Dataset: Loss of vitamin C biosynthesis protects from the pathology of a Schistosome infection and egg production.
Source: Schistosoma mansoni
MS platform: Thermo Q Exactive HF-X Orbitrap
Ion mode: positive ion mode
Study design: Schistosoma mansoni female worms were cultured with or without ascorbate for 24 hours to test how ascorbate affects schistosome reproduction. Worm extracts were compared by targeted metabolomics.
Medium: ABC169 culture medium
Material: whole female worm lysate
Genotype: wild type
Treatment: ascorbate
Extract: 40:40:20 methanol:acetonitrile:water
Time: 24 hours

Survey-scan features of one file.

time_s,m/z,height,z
345,431.213,1.9e5,-
345,146.081,1.4e5,-
345,100.075,1.2e5,-
346,239.076,9.4e5,-
346,152.057,7.1e5,-
346,239.138,6.8e5,-
346,501.181,6.6e5,-
346,212.103,4.8e5,-
346,74.060,4.8e5,-
346,213.123,3.5e5,-
346,97.076,3.2e5,-
346,429.087,2.7e5,-
346,199.180,1.6e5,-
348,118.063,6.7e5,-
352,112.050,1.9e6,-
355,86.096,2.0e6,-
355,104.070,1.6e6,-
355,322.186,6.9e5,-
355,84.044,3.8e5,-
355,111.055,2.3e5,-
356,157.097,2.2e6,-
356,327.157,1.4e6,1
356,118.090,8.6e5,-
356,146.117,6.5e5,-
356,304.299,4.4e5,-
356,200.236,4.0e5,-
356,190.012,3.6e5,-
356,760.582,2.2e5,-
356,194.084,2.2e5,-
356,287.232,1.9e5,-
358,213.123,3.6e5,-
359,250.050,2.2e6,-
359,116.092,2.1e6,-
359,72.081,1.6e6,-
359,166.086,1.6e6,-
359,171.112,1.0e6,-
359,120.090,9.4e5,-
359,129.102,8.7e5,-
359,176.139,7.3e5,-
359,122.081,6.1e5,-
359,140.068,5.6e5,-
359,247.166,4.6e5,-
359,300.469,3.9e5,-
359,77.844,2.8e5,-
359,808.582,2.8e5,-
359,166.053,2.7e5,-
359,120.092,2.6e5,-
359,194.047,2.5e5,-
359,77.878,2.4e5,-
359,186.123,1.9e5,-
360,234.076,8.4e5,-
360,231.133,8.3e5,-
360,445.118,7.4e5,1
360,130.086,5.8e5,-
360,99.055,3.7e5,-
361,123.055,7.1e5,-
361,80.948,2.0e5,-
361,285.254,1.9e5,-
362,782.567,5.6e5,1
362,138.052,4.2e5,-
362,806.568,2.3e5,-
362,681.325,2.1e5,-
363,353.115,1.8e6,1
363,114.091,9.0e5,-
363,112.087,7.9e5,-
363,136.075,7.2e5,-
363,309.125,7.0e5,-
363,225.401,6.2e5,-
363,115.727,5.0e5,-
363,165.054,5.0e5,-
363,116.415,4.8e5,-
363,294.180,4.4e5,-
363,375.097,3.8e5,-
363,810.598,3.5e5,-
363,271.142,3.4e5,-
363,119.083,2.6e5,-
363,300.471,2.1e5,-
363,82.065,2.0e5,-
364,118.064,5.4e5,-
364,120.081,5.1e5,-
364,183.084,2.8e5,-
364,120.065,2.6e5,-
364,202.179,2.1e5,-
364,149.023,2.0e5,-
364,240.103,1.6e5,-
366,91.054,4.9e5,-
366,454.300,2.1e5,-
367,298.156,4.5e5,-
368,664.114,3.6e5,-
368,70.055,3.5e5,-
368,133.031,1.8e5,-
369,288.202,2.0e6,-
369,114.055,6.2e5,-
369,123.044,4.4e5,-
369,429.087,3.5e5,-
369,313.142,2.8e5,-
369,102.091,2.0e5,-
369,223.063,2.0e5,-
372,322.053,5.7e5,-
374,225.400,1.1e6,-
374,283.069,1.1e6,-
374,150.058,8.9e5,-
374,152.056,8.3e5,-
374,284.098,5.3e5,-
374,77.822,3.9e5,-
374,159.112,3.5e5,-
374,77.867,2.9e5,-
374,71.073,2.7e5,-
375,241.101,2.2e6,-
375,160.034,1.2e6,-
375,299.042,1.2e6,-
375,98.060,5.0e5,-
375,171.112,3.8e5,-
376,182.081,1.3e6,-
376,213.123,2.0e5,-
378,115.742,1.8e6,-
378,116.400,1.7e6,-
378,70.076,5.9e5,-
379,283.069,1.6e6,-
379,299.042,1.4e6,-
379,114.055,9.1e5,-
379,368.165,7.7e5,-
379,260.196,7.2e5,-
379,225.402,4.8e5,-
379,98.096,4.3e5,-
379,376.137,3.8e5,-
379,77.878,1.3e5,-
380,241.154,9.6e5,-
380,128.070,8.7e5,-
380,80.049,8.0e5,-
380,239.174,7.9e5,-
380,282.118,7.7e5,-
380,268.103,7.2e5,-
380,199.180,7.2e5,-
380,280.091,5.6e5,-
380,239.117,4.8e5,-
380,259.113,4.7e5,-
380,537.140,3.4e5,-
380,244.190,2.4e5,-
380,187.126,1.7e5,-
381,184.169,7.3e5,-
383,499.171,3.0e5,-
384,114.091,8.6e5,-
385,86.096,1.1e6,-
385,146.107,5.7e5,-
385,74.060,4.6e5,-
385,146.103,4.3e5,-
385,171.113,3.9e5,-
385,315.017,2.6e5,-
385,498.294,2.0e5,-
385,797.218,1.9e5,-
386,477.203,2.5e6,1
386,146.084,1.5e6,-
386,515.159,9.1e5,1
386,150.058,5.8e5,-
386,737.283,5.4e5,-
386,384.215,4.8e5,-
386,123.117,4.5e5,-
386,165.054,4.0e5,-
386,559.122,3.6e5,-
386,454.300,3.5e5,-
386,102.128,3.4e5,-
386,130.050,2.7e5,-
386,130.086,2.3e5,-
386,230.139,1.9e5,-
386,138.055,1.7e5,-
386,450.192,1.6e5,-
386,97.039,1.6e5,-
386,521.153,1.5e5,-
386,144.065,1.4e5,-
386,129.065,9.9e4,-
387,178.122,1.7e6,1
387,302.113,6.3e5,-
387,162.129,5.1e5,-
387,306.158,5.0e5,-
387,194.117,4.1e5,-
387,84.044,3.6e5,-
387,294.180,3.5e5,-
387,356.220,3.3e5,-
387,142.159,3.1e5,-
387,759.265,2.9e5,-
387,149.023,2.4e5,-
387,304.299,2.0e5,-
387,753.254,1.9e5,-
388,119.119,6.0e5,-
388,120.127,3.7e5,-
388,239.080,1.9e5,-
388,102.034,1.1e5,-
390,90.091,2.2e6,-
390,279.059,1.1e6,-
390,302.101,2.5e5,-
390,318.078,2.5e5,-
390,355.068,2.4e5,-
390,146.081,1.6e5,-
390,277.147,1.5e5,-
390,397.254,1.5e5,-
391,115.123,1.8e6,-
391,113.107,1.7e6,-
391,79.990,1.3e6,-
391,105.042,1.1e6,-
